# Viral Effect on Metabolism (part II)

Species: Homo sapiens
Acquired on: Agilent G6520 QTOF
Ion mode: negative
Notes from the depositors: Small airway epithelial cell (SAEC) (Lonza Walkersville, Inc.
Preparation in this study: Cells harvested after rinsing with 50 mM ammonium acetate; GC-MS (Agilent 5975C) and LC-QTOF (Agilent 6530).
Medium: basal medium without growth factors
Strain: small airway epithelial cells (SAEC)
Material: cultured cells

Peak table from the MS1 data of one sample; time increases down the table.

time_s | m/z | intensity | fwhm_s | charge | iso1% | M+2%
1229 | 293.889 | 7.9e2 | 20 | - | - | -
1230 | 396.862 | 1.5e3 | 36 | - | - | -
1230 | 116.999 | 9.0e2 | 33 | - | - | -
1230 | 549.945 | 8.8e2 | 7 | - | - | -
1234 | 233.936 | 1.6e3 | 6 | - | - | -
1234 | 365.243 | 1.3e3 | 8 | - | - | -
1234 | 157.132 | 1.3e3 | 5 | - | - | -
1234 | 256.251 | 1.1e3 | 5 | - | - | -
1234 | 419.293 | 7.7e2 | 6 | - | - | -
1234 | 625.421 | 7.7e2 | 5 | - | - | -
1235 | 293.905 | 9.5e2 | 5 | - | - | -
1236 | 347.226 | 1.1e3 | 6 | - | - | -
1236 | 440.889 | 8.6e2 | 6 | - | - | -
1236 | 271.095 | 8.1e2 | 5 | - | - | -
1237 | 193.066 | 1.7e3 | 5 | - | - | -
1237 | 167.035 | 1.4e3 | 5 | - | - | -
1237 | 143.116 | 9.7e2 | 6 | - | - | -
1237 | 624.431 | 9.0e2 | 6 | - | - | -
1237 | 137.946 | 7.8e2 | 6 | - | - | -
1238 | 209.080 | 1.5e3 | 6 | - | - | -
1238 | 132.943 | 1.4e3 | 6 | - | - | -
1238 | 133.005 | 1.1e3 | 6 | - | - | -
1238 | 357.012 | 9.0e2 | 6 | - | - | -
1241 | 235.181 | 8.3e2 | 84 | - | - | -
1242 | 167.024 | 1.5e3 | 46 | - | - | -
1242 | 477.332 | 1.3e3 | 22 | - | - | -
1242 | 209.068 | 1.2e3 | 30 | - | - | -
1243 | 365.233 | 1.5e3 | 43 | - | - | -
1243 | 214.915 | 1.3e3 | 24 | - | - | -
1244 | 463.291 | 1.5e3 | 6 | 1 | 32 | -
1244 | 232.177 | 9.0e2 | 25 | - | - | -
1244 | 418.250 | 8.8e2 | 34 | - | - | -
1244 | 263.038 | 8.7e2 | 20 | - | - | -
1245 | 432.266 | 1.1e3 | 50 | - | - | -
1245 | 375.178 | 7.7e2 | 46 | - | - | -
1246 | 599.377 | 1.4e3 | 52 | - | - | -
1246 | 134.973 | 1.2e3 | 9 | - | - | -
1246 | 288.911 | 1.1e3 | 18 | - | - | -
1247 | 186.979 | 1.3e3 | 10 | - | - | -
1248 | 227.204 | 1.1e3 | 11 | - | - | -
1248 | 297.200 | 9.3e2 | 23 | - | - | -
1248 | 278.151 | 8.2e2 | 14 | - | - | -
1248 | 254.908 | 7.9e2 | 17 | - | - | -
1250 | 450.315 | 1.6e3 | 134 | - | - | -
1250 | 608.379 | 9.5e2 | 36 | - | - | -
1251 | 175.162 | 1.1e3 | 15 | - | - | -
1251 | 253.068 | 9.3e2 | 32 | - | - | -
1251 | 502.952 | 8.9e2 | 9 | - | - | -
1252 | 473.278 | 1.7e3 | 29 | - | - | -
1252 | 347.211 | 1.0e3 | 58 | - | - | -
1253 | 609.350 | 1.4e3 | 84 | - | - | -
1253 | 198.954 | 1.2e3 | 17 | - | - | -
1253 | 591.335 | 1.2e3 | 35 | - | - | -
1254 | 448.271 | 1.0e3 | 34 | - | - | -
1254 | 415.282 | 8.0e2 | 19 | - | - | -
1254 | 1062.019 | 7.8e2 | 15 | - | - | -
1255 | 463.285 | 1.2e3 | 14 | - | - | -
1255 | 409.280 | 1.1e3 | 51 | - | - | -
1256 | 249.021 | 1.6e3 | 17 | - | - | -
1256 | 582.369 | 1.6e3 | 80 | - | - | -
1256 | 338.897 | 1.1e3 | 21 | - | - | -
1256 | 196.904 | 9.5e2 | 18 | - | - | -
1256 | 115.076 | 7.7e2 | 45 | - | - | -
1257 | 364.238 | 1.5e3 | 39 | - | - | -
1257 | 188.938 | 7.7e2 | 21 | - | - | -
1258 | 249.024 | 1.4e3 | 7 | - | - | -
1258 | 583.340 | 1.1e3 | 25 | - | - | -
1258 | 600.379 | 7.8e2 | 13 | - | - | -
1258 | 417.269 | 7.8e2 | 29 | - | - | -
1258 | 624.406 | 7.7e2 | 47 | - | - | -
1259 | 291.214 | 7.9e2 | 40 | - | - | -
1260 | 358.879 | 1.1e3 | 29 | - | - | -
1260 | 278.155 | 8.4e2 | 22 | - | - | -
1260 | 196.994 | 7.8e2 | 28 | - | - | -
1261 | 318.261 | 1.7e3 | 26 | 1 | 23 | -
1261 | 489.284 | 1.1e3 | 21 | - | - | -
1263 | 249.020 | 1.6e3 | 4 | - | - | -
1263 | 389.266 | 8.1e2 | 18 | - | - | -
1263 | 294.891 | 7.6e2 | 6 | - | - | -
1264 | 197.038 | 9.3e2 | 20 | - | - | -
1264 | 445.291 | 9.0e2 | 26 | - | - | -
1265 | 132.996 | 9.2e2 | 45 | - | - | -
1265 | 116.999 | 9.0e2 | 18 | - | - | -
1266 | 489.277 | 1.1e3 | 9 | - | - | -
1267 | 423.275 | 1.5e3 | 36 | - | - | -
1269 | 706.994 | 8.5e2 | 125 | - | - | -
1270 | 288.913 | 1.2e3 | 7 | - | - | -
1270 | 116.072 | 7.7e2 | 9 | - | - | -
1271 | 419.270 | 1.0e3 | 14 | - | - | -
1271 | 325.020 | 8.2e2 | 60 | - | - | -
1272 | 474.844 | 1.1e3 | 15 | - | - | -
1272 | 214.909 | 1.0e3 | 6 | - | - | -
1272 | 583.344 | 9.9e2 | 39 | - | - | -
1272 | 271.021 | 8.3e2 | 11 | - | - | -
1273 | 143.108 | 1.3e3 | 96 | - | - | -
1273 | 253.072 | 7.6e2 | 6 | - | - | -
1274 | 543.957 | 1.7e3 | 14 | - | - | -
1274 | 259.921 | 1.2e3 | 43 | - | - | -
1274 | 274.881 | 1.1e3 | 37 | - | - | -
1274 | 440.875 | 8.8e2 | 12 | - | - | -
1274 | 755.461 | 8.4e2 | 8 | - | - | -
1274 | 271.082 | 7.8e2 | 21 | - | - | -
1274 | 565.322 | 7.6e2 | 91 | - | - | -
1275 | 312.985 | 1.0e3 | 61 | - | - | -
1276 | 301.235 | 8.8e2 | 67 | - | - | -
1277 | 209.068 | 1.2e3 | 59 | - | - | -
1277 | 197.033 | 8.7e2 | 10 | - | - | -
1278 | 318.263 | 1.6e3 | 13 | - | - | -
1278 | 475.302 | 9.5e2 | 39 | - | - | -
1278 | 489.272 | 9.1e2 | 10 | - | - | -
1279 | 780.028 | 1.2e3 | 48 | - | - | -
1279 | 474.839 | 1.0e3 | 42 | 1 | 44 | 31
1280 | 176.929 | 1.3e3 | 46 | - | - | -
1280 | 304.169 | 9.7e2 | 120 | - | - | -
1280 | 114.924 | 8.6e2 | 9 | - | - | -
1281 | 338.896 | 1.3e3 | 24 | - | - | -
1281 | 297.197 | 8.5e2 | 15 | - | - | -
1281 | 297.031 | 8.1e2 | 11 | - | - | -
1282 | 473.279 | 1.7e3 | 34 | - | - | -
1282 | 260.917 | 1.1e3 | 8 | - | - | -
1282 | 294.890 | 1.0e3 | 25 | - | - | -
1283 | 297.201 | 8.5e2 | 27 | - | - | -
1283 | 280.902 | 7.6e2 | 44 | - | - | -
1284 | 276.222 | 1.5e3 | 71 | - | - | -
1285 | 404.232 | 7.5e2 | 59 | - | - | -
1286 | 195.031 | 8.9e2 | 6 | - | - | -
1288 | 204.913 | 1.1e3 | 55 | - | - | -
1288 | 489.279 | 9.9e2 | 12 | - | - | -
1288 | 123.033 | 9.1e2 | 57 | - | - | -
1289 | 445.287 | 7.6e2 | 16 | - | - | -
1290 | 356.994 | 9.8e2 | 65 | - | - | -
1290 | 337.237 | 7.6e2 | 9 | - | - | -
1291 | 423.272 | 1.3e3 | 9 | - | - | -
1291 | 417.269 | 8.9e2 | 40 | - | - | -
1291 | 318.887 | 8.5e2 | 53 | - | - | -
1291 | 216.918 | 8.1e2 | 4 | - | - | -
1292 | 271.029 | 1.0e3 | 14 | - | - | -
1292 | 116.999 | 8.4e2 | 14 | - | - | -
1293 | 432.263 | 9.8e2 | 10 | - | - | -
1293 | 474.286 | 8.2e2 | 22 | - | - | -
1293 | 180.998 | 7.8e2 | 10 | - | - | -
1293 | 202.052 | 7.6e2 | 24 | - | - | -
1294 | 364.885 | 7.6e2 | 9 | - | - | -
1295 | 365.237 | 1.1e3 | 12 | - | - | -
1295 | 209.071 | 1.1e3 | 10 | - | - | -
1296 | 418.248 | 7.8e2 | 38 | - | - | -
1297 | 474.842 | 1.3e3 | 17 | - | - | -
1297 | 518.846 | 9.6e2 | 24 | - | - | -
1297 | 275.104 | 9.0e2 | 61 | - | - | -
1297 | 263.041 | 8.4e2 | 11 | - | - | -
1298 | 461.286 | 1.5e3 | 104 | - | - | -
1298 | 599.377 | 1.1e3 | 107 | - | - | -
1299 | 352.860 | 1.2e3 | 21 | - | - | -
1299 | 175.162 | 1.1e3 | 32 | - | - | -
1299 | 270.880 | 1.1e3 | 5 | - | - | -
1299 | 255.025 | 8.3e2 | 24 | - | - | -
1299 | 132.998 | 7.9e2 | 28 | - | - | -
1299 | 119.135 | 7.9e2 | 43 | - | - | -
1301 | 254.904 | 7.7e2 | 54 | - | - | -
1301 | 294.893 | 7.6e2 | 4 | - | - | -
1302 | 423.276 | 1.3e3 | 102 | - | - | -
1303 | 297.028 | 1.1e3 | 57 | - | - | -
1303 | 297.202 | 9.9e2 | 45 | - | - | -
1303 | 325.026 | 7.5e2 | 12 | - | - | -
1304 | 176.933 | 1.5e3 | 11 | - | - | -
1304 | 592.332 | 1.0e3 | 83 | - | - | -
1304 | 416.960 | 8.2e2 | 86 | - | - | -
1305 | 473.283 | 1.6e3 | 15 | - | - | -
1305 | 1034.991 | 8.8e2 | 24 | - | - | -
1305 | 608.380 | 8.1e2 | 116 | - | - | -
1306 | 432.266 | 1.2e3 | 80 | - | - | -
1306 | 477.329 | 8.4e2 | 18 | - | - | -
1306 | 280.902 | 8.2e2 | 9 | - | - | -
1306 | 241.219 | 8.2e2 | 9 | - | - | -
1309 | 489.278 | 1.1e3 | 38 | - | - | -
1309 | 205.053 | 8.5e2 | 29 | - | - | -
1310 | 337.233 | 9.2e2 | 44 | - | - | -
1310 | 398.858 | 9.2e2 | 11 | - | - | -
1311 | 448.269 | 1.1e3 | 73 | - | - | -
1311 | 253.069 | 9.4e2 | 19 | - | - | -
1311 | 312.987 | 9.2e2 | 13 | - | - | -
1311 | 195.033 | 8.7e2 | 42 | - | - | -
1311 | 281.250 | 8.2e2 | 20 | - | - | -
1312 | 364.237 | 1.2e3 | 46 | - | - | -
1312 | 274.880 | 1.2e3 | 29 | - | - | -
1312 | 409.277 | 8.3e2 | 39 | - | - | -
1313 | 473.276 | 1.5e3 | 19 | - | - | -
1313 | 365.238 | 1.1e3 | 12 | - | - | -
1314 | 249.024 | 1.5e3 | 10 | - | - | -
1314 | 276.222 | 1.4e3 | 40 | - | - | -
1314 | 270.883 | 1.0e3 | 15 | - | - | -
1314 | 168.967 | 8.3e2 | 9 | - | - | -
1315 | 116.998 | 8.7e2 | 20 | - | - | -
1316 | 418.257 | 7.8e2 | 10 | - | - | -
1318 | 288.909 | 1.3e3 | 25 | - | - | -
1318 | 463.293 | 1.3e3 | 26 | - | - | -
1318 | 325.020 | 8.5e2 | 14 | - | - | -
1319 | 284.267 | 1.4e3 | 61 | - | - | -
1320 | 352.856 | 1.4e3 | 69 | - | - | -
1321 | 780.027 | 1.1e3 | 107 | - | - | -
1322 | 435.285 | 1.6e3 | 42 | - | - | -
1322 | 253.217 | 8.6e2 | 81 | - | - | -
1322 | 419.265 | 8.4e2 | 22 | - | - | -
1323 | 176.977 | 9.3e2 | 19 | - | - | -
1324 | 475.302 | 9.3e2 | 50 | - | - | -
1325 | 249.022 | 1.6e3 | 18 | - | - | -
1325 | 263.039 | 9.7e2 | 20 | - | - | -
1327 | 248.972 | 1.5e3 | 56 | - | - | -
1327 | 253.073 | 1.0e3 | 15 | - | - | -
1328 | 459.310 | 1.3e3 | 32 | - | - | -
1329 | 271.025 | 1.0e3 | 28 | - | - | -
1329 | 132.999 | 7.7e2 | 12 | - | - | -
1330 | 347.213 | 8.3e2 | 41 | - | - | -
1330 | 419.273 | 7.6e2 | 11 | - | - | -
1332 | 288.908 | 1.4e3 | 5 | - | - | -
1334 | 398.860 | 1.3e3 | 11 | - | - | -
1334 | 463.285 | 9.9e2 | 19 | - | - | -
1335 | 364.237 | 1.1e3 | 71 | - | - | -
1336 | 582.368 | 1.1e3 | 99 | - | - | -
1336 | 609.346 | 9.0e2 | 8 | - | - | -
1336 | 197.035 | 8.5e2 | 26 | - | - | -
1337 | 456.831 | 1.1e3 | 24 | - | - | -
1337 | 418.253 | 7.9e2 | 21 | - | - | -
1338 | 518.846 | 1.2e3 | 42 | - | - | -
1339 | 168.963 | 8.4e2 | 25 | - | - | -
1339 | 347.210 | 7.7e2 | 86 | - | - | -
1340 | 263.036 | 1.2e3 | 41 | - | - | -
1340 | 398.864 | 1.1e3 | 38 | - | - | -
1341 | 255.022 | 9.2e2 | 32 | - | - | -
1341 | 578.814 | 8.2e2 | 27 | - | - | -
1343 | 318.261 | 1.4e3 | 48 | - | - | -
1344 | 345.011 | 1.1e3 | 24 | - | - | -
1347 | 134.971 | 1.4e3 | 136 | - | - | -
1347 | 434.969 | 1.0e3 | 61 | - | - | -
1347 | 272.933 | 7.9e2 | 22 | - | - | -
1348 | 204.913 | 9.8e2 | 79 | - | - | -
1349 | 173.077 | 1.1e3 | 94 | - | - | -
1349 | 195.031 | 1.1e3 | 24 | - | - | -
1349 | 281.247 | 8.8e2 | 13 | - | - | -
1350 | 418.247 | 7.9e2 | 10 | - | - | -
1351 | 473.275 | 1.3e3 | 7 | - | - | -
1351 | 448.271 | 9.0e2 | 29 | - | - | -
1351 | 270.935 | 8.6e2 | 46 | - | - | -
1352 | 132.995 | 9.6e2 | 45 | - | - | -
1352 | 215.036 | 9.2e2 | 15 | - | - | -
1353 | 288.913 | 1.4e3 | 14 | - | - | -
1354 | 439.872 | 1.1e3 | 7 | - | - | -
1355 | 365.243 | 1.0e3 | 7 | - | - | -
1355 | 354.854 | 8.9e2 | 26 | - | - | -
1355 | 216.917 | 8.7e2 | 21 | - | - | -
1356 | 459.314 | 1.1e3 | 6 | - | - | -
1356 | 176.976 | 1.0e3 | 7 | - | - | -
1356 | 605.997 | 9.1e2 | 133 | - | - | -
1356 | 311.900 | 8.5e2 | 21 | - | - | -
1357 | 473.281 | 1.3e3 | 7 | - | - | -
1357 | 337.234 | 9.4e2 | 61 | - | - | -
1358 | 175.162 | 1.2e3 | 10 | - | - | -
1359 | 209.071 | 8.8e2 | 9 | - | - | -
1360 | 196.910 | 1.0e3 | 7 | - | - | -
1360 | 119.136 | 8.4e2 | 36 | - | - | -
1361 | 249.023 | 1.5e3 | 15 | - | - | -
1362 | 473.274 | 1.2e3 | 6 | - | - | -
1362 | 168.965 | 1.0e3 | 32 | - | - | -
1362 | 271.028 | 9.7e2 | 9 | - | - | -
1363 | 380.902 | 1.2e3 | 41 | - | - | -
1363 | 461.284 | 9.4e2 | 11 | - | - | -
1364 | 291.097 | 7.6e2 | 37 | - | - | -
1365 | 364.886 | 9.1e2 | 23 | - | - | -
1365 | 409.277 | 8.6e2 | 46 | - | - | -
1365 | 578.810 | 8.2e2 | 9 | - | - | -
1365 | 196.933 | 7.7e2 | 19 | - | - | -
1366 | 609.350 | 1.2e3 | 93 | - | - | -
1366 | 463.286 | 8.6e2 | 10 | - | - | -
1366 | 216.920 | 7.8e2 | 17 | - | - | -
1367 | 197.036 | 1.0e3 | 43 | - | - | -
1367 | 192.069 | 9.8e2 | 129 | - | - | -
1369 | 195.035 | 1.0e3 | 4 | - | - | -
1369 | 330.996 | 8.5e2 | 31 | - | - | -
1371 | 288.908 | 1.5e3 | 11 | - | - | -
1371 | 435.285 | 1.5e3 | 41 | - | - | -
1371 | 143.107 | 1.2e3 | 52 | - | - | -
1371 | 167.024 | 9.1e2 | 9 | - | - | -
1371 | 475.305 | 7.7e2 | 10 | - | - | -
1371 | 691.973 | 7.6e2 | 40 | - | - | -
1372 | 272.937 | 8.4e2 | 12 | - | - | -
1373 | 272.881 | 9.7e2 | 86 | - | - | -
1373 | 463.281 | 8.8e2 | 9 | - | - | -
1373 | 116.998 | 8.2e2 | 9 | - | - | -
1374 | 271.025 | 1.2e3 | 23 | - | - | -
1374 | 196.904 | 1.1e3 | 50 | - | - | -
1374 | 442.867 | 7.9e2 | 18 | - | - | -
1375 | 249.025 | 1.5e3 | 12 | - | - | -
1375 | 294.892 | 1.2e3 | 13 | - | - | -
1375 | 209.066 | 1.1e3 | 13 | - | - | -
1375 | 297.027 | 1.0e3 | 97 | - | - | -
1375 | 191.020 | 8.6e2 | 58 | - | - | -
1375 | 419.270 | 8.2e2 | 17 | - | - | -
1376 | 276.927 | 7.7e2 | 7 | - | - | -
1377 | 132.996 | 9.6e2 | 91 | - | - | -
1377 | 196.992 | 8.5e2 | 20 | - | - | -
1379 | 173.078 | 1.2e3 | 6 | - | - | -
1379 | 276.222 | 1.1e3 | 55 | - | - | -
1379 | 609.346 | 1.0e3 | 8 | - | - | -
1379 | 461.291 | 9.4e2 | 27 | - | - | -
1380 | 192.068 | 9.6e2 | 20 | - | - | -
1381 | 214.913 | 1.6e3 | 55 | - | - | -
1381 | 275.105 | 1.2e3 | 66 | - | - | -
1381 | 253.218 | 8.3e2 | 12 | - | - | -
1381 | 477.316 | 8.2e2 | 16 | - | - | -
1381 | 314.889 | 7.7e2 | 8 | - | - | -
1382 | 204.914 | 8.0e2 | 6 | - | - | -
1383 | 214.912 | 1.5e3 | 11 | - | - | -
1383 | 176.932 | 1.5e3 | 10 | - | - | -
1384 | 167.024 | 1.0e3 | 47 | - | - | -
1384 | 337.237 | 7.9e2 | 7 | - | - | -
1385 | 176.979 | 9.4e2 | 9 | - | - | -
1385 | 270.934 | 8.3e2 | 20 | - | - | -
1386 | 134.971 | 1.5e3 | 57 | - | - | -
1386 | 439.878 | 9.5e2 | 10 | - | - | -
1386 | 241.216 | 8.4e2 | 73 | - | - | -
1387 | 312.985 | 1.3e3 | 42 | - | - | -
1387 | 391.252 | 9.8e2 | 18 | - | - | -
1387 | 354.856 | 8.8e2 | 41 | - | - | -
1387 | 517.851 | 8.3e2 | 41 | - | - | -
1389 | 288.914 | 1.5e3 | 16 | - | - | -
1389 | 253.071 | 1.2e3 | 20 | - | - | -
1389 | 311.900 | 8.3e2 | 41 | - | - | -
1392 | 98.952 | 1.6e3 | 244 | - | - | -
1392 | 432.264 | 1.0e3 | 52 | - | - | -
1393 | 439.874 | 1.2e3 | 64 | - | - | -
1393 | 345.012 | 8.7e2 | 24 | - | - | -
1394 | 519.847 | 9.0e2 | 130 | - | - | -
1395 | 459.309 | 1.3e3 | 64 | - | - | -
1395 | 423.279 | 8.6e2 | 16 | - | - | -
1395 | 353.856 | 7.8e2 | 57 | - | - | -
1396 | 534.810 | 1.4e3 | 14 | - | - | -
1396 | 116.998 | 1.2e3 | 48 | - | - | -
1396 | 579.814 | 7.5e2 | 50 | - | - | -
1397 | 168.964 | 1.1e3 | 31 | - | - | -
1397 | 216.919 | 8.7e2 | 31 | - | - | -
1397 | 592.328 | 8.2e2 | 47 | - | - | -
1397 | 365.254 | 8.2e2 | 10 | - | - | -
1398 | 263.037 | 1.2e3 | 48 | - | - | -
1398 | 312.983 | 1.2e3 | 9 | - | - | -
1398 | 291.093 | 7.7e2 | 8 | - | - | -
1399 | 196.904 | 1.3e3 | 17 | - | - | -
1399 | 114.926 | 1.2e3 | 221 | - | - | -
1399 | 442.866 | 9.7e2 | 15 | - | - | -
1399 | 494.939 | 7.6e2 | 37 | - | - | -
1400 | 176.976 | 8.8e2 | 19 | - | - | -
1401 | 473.281 | 1.2e3 | 110 | - | - | -
1401 | 196.994 | 1.0e3 | 40 | - | - | -
1401 | 337.236 | 8.9e2 | 8 | - | - | -
1402 | 380.901 | 1.4e3 | 22 | 1 | 34 | -
1403 | 195.032 | 8.7e2 | 14 | - | - | -
1403 | 197.037 | 8.1e2 | 25 | - | - | -
1404 | 1034.995 | 1.4e3 | 15 | - | - | -
1404 | 227.201 | 1.3e3 | 17 | - | - | -
1404 | 1041.040 | 1.3e3 | 20 | - | - | -
1404 | 253.217 | 1.1e3 | 17 | - | - | -
1404 | 957.974 | 1.0e3 | 6 | - | - | -
1404 | 489.276 | 7.6e2 | 15 | - | - | -
1404 | 325.183 | 7.6e2 | 13 | - | - | -
1405 | 337.231 | 9.3e2 | 12 | - | - | -
1405 | 191.021 | 8.3e2 | 7 | - | - | -
1405 | 365.250 | 7.8e2 | 6 | - | - | -
1406 | 536.803 | 8.2e2 | 22 | - | - | -
1409 | 271.026 | 1.2e3 | 34 | - | - | -
1409 | 275.108 | 8.6e2 | 13 | - | - | -
1409 | 175.955 | 8.2e2 | 50 | - | - | -
1410 | 461.286 | 8.8e2 | 40 | - | - | -
1411 | 196.907 | 1.1e3 | 19 | - | - | -
1412 | 391.245 | 8.0e2 | 5 | - | - | -
1413 | 380.903 | 1.7e3 | 204 | 1 | 38 | -
1413 | 439.875 | 1.3e3 | 99 | - | - | -
1414 | 599.376 | 8.1e2 | 47 | - | - | -
1415 | 254.956 | 7.9e2 | 30 | - | - | -
1417 | 280.900 | 8.4e2 | 12 | - | - | -
1418 | 380.899 | 1.2e3 | 8 | - | - | -
1418 | 197.035 | 1.0e3 | 37 | - | - | -
1419 | 209.069 | 1.4e3 | 102 | - | - | -
1419 | 500.838 | 1.2e3 | 118 | - | - | -
1419 | 458.827 | 8.0e2 | 12 | - | - | -
1420 | 434.970 | 1.4e3 | 74 | - | - | -
1420 | 253.069 | 1.3e3 | 24 | - | - | -
1420 | 312.903 | 1.1e3 | 47 | - | - | -
1420 | 591.334 | 9.5e2 | 79 | - | - | -
1420 | 364.236 | 9.4e2 | 38 | - | - | -
1420 | 345.013 | 9.1e2 | 43 | - | - | -
1421 | 214.912 | 1.7e3 | 34 | - | - | -
1421 | 272.883 | 9.1e2 | 23 | - | - | -
1422 | 205.054 | 9.6e2 | 68 | - | - | -
1422 | 275.104 | 9.0e2 | 13 | - | - | -
1422 | 176.977 | 8.1e2 | 9 | - | - | -
1422 | 354.856 | 7.7e2 | 22 | - | - | -
1424 | 168.965 | 1.0e3 | 40 | - | - | -
1425 | 423.274 | 9.9e2 | 55 | - | - | -
1425 | 417.269 | 8.8e2 | 16 | - | - | -
1425 | 442.868 | 8.0e2 | 23 | - | - | -
1426 | 253.067 | 1.2e3 | 8 | - | - | -
